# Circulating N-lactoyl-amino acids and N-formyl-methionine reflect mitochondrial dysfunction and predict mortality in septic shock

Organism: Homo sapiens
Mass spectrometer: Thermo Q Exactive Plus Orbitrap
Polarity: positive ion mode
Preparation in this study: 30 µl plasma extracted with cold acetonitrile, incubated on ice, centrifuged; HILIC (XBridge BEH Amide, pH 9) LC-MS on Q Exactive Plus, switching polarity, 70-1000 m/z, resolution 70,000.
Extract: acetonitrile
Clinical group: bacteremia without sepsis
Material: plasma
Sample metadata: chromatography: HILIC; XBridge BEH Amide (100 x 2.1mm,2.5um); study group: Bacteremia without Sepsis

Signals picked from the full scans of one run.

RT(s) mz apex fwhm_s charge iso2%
157 121.072 7.3e5 10 1 -
157 236.128 4.2e4 32 - -
157 234.043 3.0e4 14 - -
158 102.066 3.7e5 12 1 -
158 330.227 1.4e5 25 1 -
158 526.257 9.2e4 38 1 -
158 646.206 4.7e4 32 - -
158 305.157 3.4e4 12 - -
158 640.292 3.0e4 14 - -
159 86.060 5.4e5 21 1 -
159 172.040 4.2e5 11 1 5
159 150.058 3.6e5 14 - -
159 300.217 3.0e5 22 1 -
159 171.088 8.9e4 14 - -
159 518.334 4.9e4 25 - -
159 511.202 3.8e4 10 - -
159 194.127 3.4e4 25 - -
160 199.082 3.2e5 12 1 -
160 198.076 5.8e4 12 - -
160 90.037 4.9e4 15 - -
160 517.302 4.6e4 34 - -
160 229.143 3.2e4 21 - -
162 211.119 1.4e5 12 - -
162 357.246 4.2e4 35 - -
162 290.230 3.6e4 21 - -
164 167.093 4.2e5 12 1 -
164 291.253 6.5e4 21 - -
164 221.064 5.8e4 15 - -
164 113.071 5.5e4 73 - -
164 522.235 3.4e4 15 - -
164 434.317 3.0e4 40 - -
165 176.107 7.0e5 32 1 -
165 432.310 5.7e5 36 - -
165 359.262 2.2e5 26 1 -
165 356.243 1.8e5 39 - -
165 415.303 1.1e5 36 - -
165 245.095 8.6e4 12 - -
165 248.168 7.6e4 21 - -
165 199.108 4.9e4 11 - -
167 408.105 2.0e5 32 - -
